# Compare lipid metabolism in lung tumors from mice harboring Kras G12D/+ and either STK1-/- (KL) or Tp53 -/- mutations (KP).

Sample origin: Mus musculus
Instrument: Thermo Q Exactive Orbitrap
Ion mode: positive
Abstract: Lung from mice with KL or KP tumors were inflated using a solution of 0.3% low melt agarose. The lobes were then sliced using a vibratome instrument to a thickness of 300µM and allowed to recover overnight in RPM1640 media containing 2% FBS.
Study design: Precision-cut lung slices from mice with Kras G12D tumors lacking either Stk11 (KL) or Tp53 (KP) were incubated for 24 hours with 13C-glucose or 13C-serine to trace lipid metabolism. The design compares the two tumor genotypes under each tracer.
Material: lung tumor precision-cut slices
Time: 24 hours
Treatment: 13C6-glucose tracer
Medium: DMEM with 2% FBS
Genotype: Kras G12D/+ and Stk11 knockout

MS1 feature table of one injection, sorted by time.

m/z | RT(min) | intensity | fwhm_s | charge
1050.745 | 8.32 | 9.7e5 | 4 | 1
1230.834 | 8.33 | 3.0e6 | 4 | 1
729.647 | 8.33 | 9.2e5 | 4 | 1
698.520 | 8.34 | 1.1e6 | 6 | 1
707.470 | 8.34 | 5.2e6 | 7 | 1
504.306 | 8.41 | 3.1e6 | 6 | 1
963.641 | 8.41 | 2.9e6 | 5 | 1
985.624 | 8.41 | 9.3e5 | 5 | 1
690.515 | 8.42 | 3.1e6 | 9 | 1
680.450 | 8.42 | 2.9e6 | 6 | 1
826.568 | 8.42 | 2.2e6 | 6 | 1
770.541 | 8.43 | 1.9e6 | 8 | 1
774.536 | 8.43 | 8.6e5 | 13 | -
695.471 | 8.44 | 4.5e6 | 9 | 1
730.547 | 8.44 | 9.1e5 | 10 | 1
625.468 | 8.45 | 3.5e6 | 5 | 1
681.434 | 8.45 | 3.2e6 | 5 | 1
523.324 | 8.45 | 2.4e6 | 5 | 1
674.484 | 8.45 | 9.5e5 | 8 | 1
702.527 | 8.46 | 4.4e6 | 5 | 1
663.444 | 8.46 | 3.5e6 | 9 | 1
731.470 | 8.46 | 1.2e6 | 5 | 1
726.515 | 8.47 | 3.1e6 | 6 | 1
714.515 | 8.48 | 1.5e6 | 11 | 1
550.387 | 8.50 | 1.6e6 | 6 | -
616.479 | 8.52 | 1.3e6 | 5 | 1
758.553 | 8.54 | 1.7e6 | 5 | 1
737.460 | 8.54 | 1.6e6 | 5 | 1
699.505 | 8.54 | 1.6e6 | 5 | 1
710.520 | 8.54 | 1.4e6 | 15 | -
516.390 | 8.54 | 1.1e6 | 6 | 1
732.526 | 8.55 | 1.2e6 | 10 | 1
776.516 | 8.55 | 1.1e6 | 5 | 1
543.418 | 8.57 | 1.5e6 | 6 | 1
660.469 | 8.58 | 8.2e5 | 10 | 1
814.604 | 8.62 | 1.3e6 | 6 | 1
704.531 | 8.65 | 2.8e6 | 10 | -
655.479 | 8.65 | 9.2e5 | 11 | 1
693.434 | 8.67 | 8.9e5 | 10 | -
714.527 | 8.68 | 1.7e6 | 9 | 1
